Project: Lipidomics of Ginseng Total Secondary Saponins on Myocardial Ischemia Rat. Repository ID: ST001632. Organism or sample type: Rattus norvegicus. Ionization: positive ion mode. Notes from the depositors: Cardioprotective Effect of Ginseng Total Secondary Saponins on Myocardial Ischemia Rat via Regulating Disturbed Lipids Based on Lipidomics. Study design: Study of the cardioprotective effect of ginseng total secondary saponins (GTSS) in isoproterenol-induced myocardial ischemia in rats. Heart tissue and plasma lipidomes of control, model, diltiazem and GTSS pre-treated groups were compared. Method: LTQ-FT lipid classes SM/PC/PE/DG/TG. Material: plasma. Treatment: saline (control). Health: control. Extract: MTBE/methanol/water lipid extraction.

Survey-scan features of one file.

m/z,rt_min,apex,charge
588.410,3.19,1.7e3,-
696.538,3.29,3.7e3,-
792.596,3.39,5.4e3,-
927.663,3.48,2.2e3,-
815.581,4.28,2.5e3,-
815.582,5.30,3.5e3,-
792.596,5.30,2.4e3,-
680.515,5.34,2.2e3,-
588.410,5.34,1.8e3,-
809.623,5.66,1.7e3,-
680.515,5.68,4.5e3,-
792.596,5.68,3.9e3,-
566.428,5.79,2.0e3,-
594.160,5.95,2.2e3,-
415.212,6.01,2.9e3,-
577.134,6.41,3.5e3,-
566.428,6.57,1.3e3,-
566.428,6.90,2.0e3,-
696.537,6.97,1.3e3,-
490.291,6.99,4.0e3,-
927.662,6.99,3.3e3,-
588.410,7.21,3.2e3,-
703.500,7.25,2.4e3,-
494.310,7.28,4.1e3,-
512.335,7.28,3.2e3,-
696.538,7.32,2.0e3,-
927.662,7.39,5.0e3,-
566.428,7.39,2.6e3,-
809.622,7.41,2.5e3,-
496.340,7.44,4.3e3,-
1001.656,7.49,5.2e3,-
521.329,7.49,2.4e3,-
482.313,7.51,4.9e3,-
424.342,7.58,5.4e3,-
496.393,7.81,3.5e3,-
496.276,7.81,2.2e3,-
547.359,7.91,4.6e3,-
522.421,8.38,5.3e3,-
523.337,8.40,3.7e3,-
510.343,8.58,4.0e3,-
809.624,8.65,2.1e3,-
508.364,8.66,2.7e3,-
530.359,8.68,4.9e3,-
588.410,8.72,3.9e3,-
506.361,8.73,3.6e3,-
520.340,8.73,1.7e3,-
594.161,8.77,2.8e3,-
809.623,8.89,5.2e3,-
524.425,8.91,2.8e3,-
508.376,9.51,4.2e3,-
425.215,9.67,4.4e3,-
403.233,9.67,4.1e3,-
809.623,9.82,4.8e3,-
815.337,10.04,4.7e3,-
876.661,10.14,4.5e3,-
566.428,10.16,3.8e3,-
832.635,10.18,4.3e3,-
589.412,10.26,4.6e3,-
566.428,10.37,3.6e3,-
701.470,10.45,5.5e3,-
696.538,10.52,4.9e3,-
733.455,10.65,2.7e3,-
425.215,10.72,4.6e3,-
413.266,10.79,2.7e3,-
545.402,10.84,5.1e3,-
493.400,10.86,3.2e3,-
559.418,10.86,2.8e3,-
463.319,10.88,5.3e3,-
815.491,10.91,3.0e3,-
566.428,10.98,5.0e3,-
552.483,11.14,5.4e3,-
860.667,11.21,2.6e3,-
673.527,11.31,5.0e3,-
681.518,11.31,3.5e3,-
624.448,11.38,4.7e3,-
817.558,11.38,3.5e3,-
419.316,11.51,2.9e3,-
798.564,11.53,2.4e3,-
816.494,11.58,2.3e3,-
668.473,11.61,4.1e3,-
810.627,13.92,5.5e3,-
942.809,14.23,5.6e3,-
877.725,16.95,4.5e3,-
787.605,17.24,4.9e3,-
803.542,17.37,5.2e3,-
813.684,17.40,4.7e3,-
894.755,17.42,4.7e3,-
787.604,17.46,5.4e3,-
1008.894,17.51,5.2e3,-
803.543,17.53,5.1e3,-
897.774,17.59,4.5e3,-
902.817,17.64,4.3e3,-
932.823,17.81,5.3e3,-
403.233,17.84,4.8e3,-
787.604,17.91,5.0e3,-
876.784,18.11,2.7e3,-
810.624,18.13,4.0e3,-
717.468,18.18,3.1e3,-
679.489,18.19,3.0e3,-
848.770,18.27,5.5e3,-
681.517,18.27,5.0e3,-
783.572,18.27,3.3e3,-
701.469,18.27,2.7e3,-
813.686,18.29,4.2e3,-
806.570,18.29,4.0e3,-
475.326,18.31,5.4e3,-
902.819,18.31,3.6e3,-
899.790,18.36,4.3e3,-
760.585,18.37,4.3e3,-
690.618,18.40,4.0e3,-
589.413,18.61,5.5e3,-
806.569,18.61,3.8e3,-
622.576,18.67,5.2e3,-
787.603,18.67,5.2e3,-
902.820,18.71,2.7e3,-
717.466,18.72,4.8e3,-
899.792,18.80,2.7e3,-
902.817,18.85,3.2e3,-
923.790,18.90,5.3e3,-
787.604,18.90,5.2e3,-
760.586,18.90,4.1e3,-
794.603,18.95,4.0e3,-
813.684,18.98,4.0e3,-
848.770,19.00,5.5e3,-
703.500,19.00,4.9e3,-
834.601,19.01,4.4e3,-
681.518,19.04,4.7e3,-
811.603,19.30,4.6e3,-
813.683,19.35,4.1e3,-
783.573,19.38,3.6e3,-
794.603,19.51,4.8e3,-
815.491,19.51,4.5e3,-
899.789,19.53,3.2e3,-
923.791,19.56,4.7e3,-
475.326,19.58,4.5e3,-
808.585,19.58,2.7e3,-
429.240,19.61,4.4e3,-
696.538,19.67,5.4e3,-
870.753,19.69,3.1e3,-
810.625,19.74,4.2e3,-
813.683,19.77,4.5e3,-
475.326,19.82,3.7e3,-
902.818,19.87,3.9e3,-
897.773,19.87,3.1e3,-
923.790,19.90,3.3e3,-
783.573,19.92,4.5e3,-
806.569,19.92,4.1e3,-
810.624,19.98,4.3e3,-
703.500,20.00,4.5e3,-
679.490,20.06,2.1e3,-
1042.975,20.16,5.4e3,-
426.218,20.18,2.9e3,-
403.233,20.22,3.7e3,-
810.625,20.24,3.4e3,-
429.240,20.26,3.1e3,-
475.326,20.29,3.1e3,-
794.603,20.35,4.8e3,-
806.569,20.35,3.3e3,-
703.501,20.37,4.4e3,-
848.771,20.44,5.1e3,-
900.803,20.52,3.4e3,-
813.684,20.57,3.2e3,-
717.468,20.57,2.9e3,-
703.499,20.60,2.8e3,-
783.572,20.63,4.6e3,-
475.326,20.63,3.8e3,-
403.233,20.63,3.6e3,-
876.789,20.68,3.0e3,-
813.685,20.70,3.6e3,-
923.790,20.76,4.6e3,-
794.602,20.76,4.1e3,-
810.626,20.78,5.1e3,-
787.604,20.78,4.8e3,-
679.490,20.78,3.1e3,-
899.791,20.79,3.3e3,-
897.774,20.86,3.6e3,-
815.699,20.89,2.9e3,-
896.769,20.94,4.3e3,-
813.684,20.94,3.6e3,-
900.803,20.96,4.6e3,-
810.626,20.96,2.7e3,-
622.576,20.96,2.4e3,-
403.233,20.99,4.5e3,-
429.240,20.99,2.4e3,-
794.602,21.01,3.0e3,-
815.493,21.02,3.3e3,-
923.790,21.07,4.8e3,-
810.626,21.17,2.9e3,-
834.599,21.20,3.6e3,-
992.954,21.20,2.7e3,-
783.572,21.30,4.8e3,-
806.569,21.31,3.6e3,-
877.805,21.31,3.4e3,-
813.684,21.35,4.1e3,-
848.770,21.35,2.8e3,-
810.625,21.38,3.5e3,-
812.619,21.38,1.9e3,-
815.699,21.41,2.5e3,-
703.499,21.43,3.5e3,-
815.492,21.43,2.8e3,-
900.802,21.43,2.6e3,-
905.681,21.46,2.8e3,-
454.293,21.53,3.1e3,-
806.569,21.62,4.4e3,-
834.601,21.67,4.1e3,-
794.601,21.77,4.5e3,-
403.232,21.77,3.6e3,-
877.806,21.82,4.3e3,-
475.326,21.82,2.4e3,-
454.293,21.85,3.0e3,-
815.701,21.87,4.5e3,-
703.501,21.89,2.9e3,-
897.773,21.93,3.1e3,-
815.491,21.95,3.4e3,-
877.806,21.97,4.1e3,-
900.801,22.05,3.4e3,-
804.545,22.06,3.3e3,-
760.585,22.10,4.3e3,-
475.326,22.10,3.7e3,-
589.413,22.16,4.1e3,-
679.489,22.18,2.2e3,-
898.787,22.21,4.2e3,-
441.189,22.21,3.1e3,-
923.790,22.29,5.0e3,-
429.240,22.31,3.0e3,-
900.801,22.36,3.0e3,-
834.602,22.38,3.1e3,-
897.774,22.39,2.1e3,-
813.683,22.41,2.6e3,-
441.189,22.49,3.3e3,-
679.489,22.52,2.6e3,-
900.801,22.59,4.7e3,-
794.601,22.65,4.2e3,-
804.546,22.70,2.7e3,-
589.412,22.74,4.5e3,-
429.240,22.74,3.8e3,-
806.569,22.75,4.6e3,-
794.602,22.80,4.9e3,-
760.586,22.83,4.6e3,-
897.772,22.85,3.5e3,-
703.499,22.87,2.8e3,-
875.816,22.92,2.8e3,-
454.293,23.00,3.0e3,-
898.787,23.03,4.9e3,-
923.789,23.03,3.6e3,-
567.431,23.05,2.3e3,-
429.240,23.06,3.4e3,-
760.586,23.08,4.9e3,-
784.586,23.08,3.4e3,-
703.500,23.10,4.2e3,-
848.770,23.11,2.7e3,-
783.572,23.19,4.3e3,-
834.600,23.19,3.7e3,-
567.431,23.24,3.0e3,-
897.774,23.24,2.9e3,-
475.326,23.26,3.4e3,-
589.413,23.26,3.4e3,-
426.218,23.28,3.2e3,-
697.542,23.31,2.6e3,-
804.545,23.37,4.1e3,-
441.188,23.37,3.4e3,-
815.492,23.42,3.6e3,-
834.601,23.42,2.6e3,-
429.240,23.46,4.2e3,-
897.774,23.52,3.1e3,-
679.488,23.52,2.6e3,-
898.787,23.65,4.1e3,-
923.791,23.73,3.5e3,-
567.431,23.73,2.4e3,-
703.500,23.75,2.8e3,-
814.526,23.77,2.3e3,-
